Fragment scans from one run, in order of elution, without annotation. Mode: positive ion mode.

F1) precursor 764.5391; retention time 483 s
184.074 | 77 / 239.238 | 62 / 313.277 | 44 / 339.289 | 57 / 352.287 | 60 / 576.504 | 73 / 577.519 | 999 / 578.523 | 444 / 579.526 | 107

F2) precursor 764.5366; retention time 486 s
184.075 | 95 / 265.255 | 62 / 313.274 | 45 / 339.289 | 49 / 352.283 | 65 / 576.500 | 57 / 577.519 | 999 / 578.524 | 427 / 579.525 | 101

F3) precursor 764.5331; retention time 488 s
184.074 | 96 / 185.078 | 40 / 239.237 | 45 / 313.274 | 49 / 339.288 | 55 / 352.285 | 57 / 576.512 | 51 / 577.520 | 999 / 578.522 | 415 / 579.527 | 104

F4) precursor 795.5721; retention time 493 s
146.980 | 198 / 184.074 | 999 / 185.077 | 82 / 601.514 | 66 / 623.504 | 156 / 721.472 | 107 / 747.492 | 163 / 748.496 | 77 / 780.556 | 120 / 784.587 | 255

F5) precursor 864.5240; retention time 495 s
146.982 | 284 / 601.517 | 180 / 623.503 | 289 / 624.511 | 138 / 747.496 | 238 / 748.501 | 155 / 806.567 | 999 / 807.572 | 530 / 828.465 | 112 / 864.527 | 138

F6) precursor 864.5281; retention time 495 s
146.985 | 351 / 601.522 | 114 / 623.499 | 284 / 624.495 | 125 / 747.495 | 270 / 748.485 | 151 / 806.567 | 999 / 807.573 | 558 / 808.583 | 134 / 828.480 | 130

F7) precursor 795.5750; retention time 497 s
146.984 | 164 / 184.073 | 999 / 601.516 | 135 / 623.505 | 215 / 624.509 | 110 / 747.498 | 189 / 748.490 | 163 / 780.550 | 96 / 784.583 | 112 / 785.591 | 117

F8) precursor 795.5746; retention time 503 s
146.982 | 194 / 184.074 | 999 / 504.348 | 68 / 601.510 | 61 / 623.500 | 136 / 713.445 | 62 / 721.476 | 76 / 747.496 | 136 / 780.556 | 73 / 784.582 | 158

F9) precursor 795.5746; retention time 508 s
146.982 | 221 / 184.073 | 999 / 601.511 | 99 / 623.506 | 119 / 713.433 | 104 / 747.491 | 171 / 748.498 | 102 / 780.552 | 92 / 784.586 | 304 / 785.587 | 103

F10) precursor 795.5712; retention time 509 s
146.983 | 206 / 184.074 | 999 / 577.518 | 72 / 597.482 | 78 / 623.498 | 126 / 624.509 | 85 / 747.500 | 185 / 780.545 | 83 / 784.580 | 156 / 785.595 | 89

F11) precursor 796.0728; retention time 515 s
146.982 | 140 / 184.073 | 999 / 597.487 | 67 / 601.521 | 90 / 623.497 | 75 / 624.503 | 84 / 747.491 | 136 / 748.500 | 76 / 784.589 | 143 / 785.593 | 97

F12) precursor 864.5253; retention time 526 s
146.981 | 294 / 601.521 | 145 / 623.504 | 237 / 747.492 | 369 / 748.497 | 198 / 806.565 | 999 / 807.569 | 442 / 808.569 | 156 / 828.477 | 139 / 864.519 | 136

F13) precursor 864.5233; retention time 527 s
146.982 | 304 / 601.513 | 181 / 623.506 | 261 / 747.491 | 362 / 748.494 | 168 / 806.567 | 999 / 807.568 | 644 / 808.576 | 118 / 828.474 | 107 / 864.530 | 107

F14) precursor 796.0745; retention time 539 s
146.983 | 189 / 184.074 | 999 / 185.076 | 46 / 601.508 | 50 / 623.503 | 118 / 747.484 | 103 / 748.499 | 58 / 780.553 | 69 / 784.587 | 126 / 785.592 | 78

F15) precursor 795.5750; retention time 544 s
146.981 | 148 / 184.074 | 999 / 185.072 | 52 / 623.496 | 73 / 624.501 | 94 / 747.495 | 128 / 748.492 | 72 / 780.545 | 63 / 784.588 | 155 / 785.575 | 79

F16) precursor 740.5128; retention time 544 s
164.009 | 78 / 184.074 | 226 / 306.281 | 153 / 337.275 | 102 / 339.292 | 93 / 599.503 | 326 / 600.508 | 174 / 601.520 | 168 / 603.535 | 999 / 604.542 | 279

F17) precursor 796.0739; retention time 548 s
146.982 | 249 / 184.074 | 999 / 623.505 | 108 / 624.507 | 62 / 747.495 | 163 / 748.500 | 91 / 780.560 | 69 / 781.568 | 70 / 784.587 | 116 / 785.592 | 107

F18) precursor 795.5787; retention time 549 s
146.984 | 208 / 184.074 | 999 / 208.000 | 57 / 601.520 | 47 / 623.500 | 106 / 624.506 | 99 / 747.500 | 91 / 780.547 | 50 / 784.590 | 175 / 785.587 | 67

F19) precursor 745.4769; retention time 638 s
148.998 | 540 / 184.074 | 999 / 185.078 | 143 / 597.494 | 141 / 598.495 | 104 / 603.533 | 103 / 619.465 | 427 / 620.474 | 214 / 743.457 | 98 / 745.477 | 603

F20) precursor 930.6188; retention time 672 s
99.079 | 41 / 475.291 | 30 / 767.458 | 46 / 928.140 | 38 / 930.620 | 999

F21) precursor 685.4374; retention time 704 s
683.518 | 14 / 685.437 | 999

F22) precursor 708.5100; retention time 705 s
439.210 | 134 / 495.267 | 644 / 496.270 | 197 / 551.330 | 937 / 552.332 | 230 / 607.390 | 999 / 608.405 | 279 / 663.457 | 954 / 664.452 | 379 / 665.463 | 86

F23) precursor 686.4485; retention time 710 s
685.348 | 49 / 685.435 | 765 / 686.117 | 636 / 686.447 | 999 / 686.787 | 687

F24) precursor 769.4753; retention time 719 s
170.984 | 43 / 184.069 | 53 / 325.210 | 107 / 467.252 | 67 / 489.243 | 44 / 767.460 | 85 / 769.475 | 999

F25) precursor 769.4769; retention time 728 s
170.982 | 56 / 325.211 | 127 / 326.214 | 50 / 467.254 | 120 / 468.262 | 29 / 489.172 | 27 / 489.236 | 163 / 490.235 | 72 / 767.449 | 38 / 769.475 | 999

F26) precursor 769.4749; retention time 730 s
170.981 | 66 / 184.076 | 22 / 325.212 | 148 / 326.214 | 20 / 467.251 | 88 / 468.251 | 23 / 489.239 | 116 / 490.236 | 34 / 491.243 | 23 / 769.476 | 999

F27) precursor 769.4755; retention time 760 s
170.980 | 70 / 325.210 | 106 / 489.234 | 105 / 490.236 | 53 / 599.506 | 117 / 769.473 | 999

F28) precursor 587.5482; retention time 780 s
587.548 | 999

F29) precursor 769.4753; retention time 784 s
170.978 | 36 / 184.074 | 30 / 325.212 | 159 / 326.219 | 43 / 467.257 | 114 / 468.265 | 19 / 489.234 | 122 / 490.236 | 28 / 599.515 | 20 / 769.476 | 999

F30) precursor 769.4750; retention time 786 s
170.979 | 50 / 184.074 | 85 / 195.004 | 18 / 325.211 | 88 / 326.224 | 19 / 467.253 | 85 / 468.257 | 18 / 489.234 | 117 / 490.234 | 24 / 769.475 | 999

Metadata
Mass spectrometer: maXis
Run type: blank
Method: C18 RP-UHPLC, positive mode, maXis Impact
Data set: GFOP - Food - Plate20 fruit/veg
MassIVE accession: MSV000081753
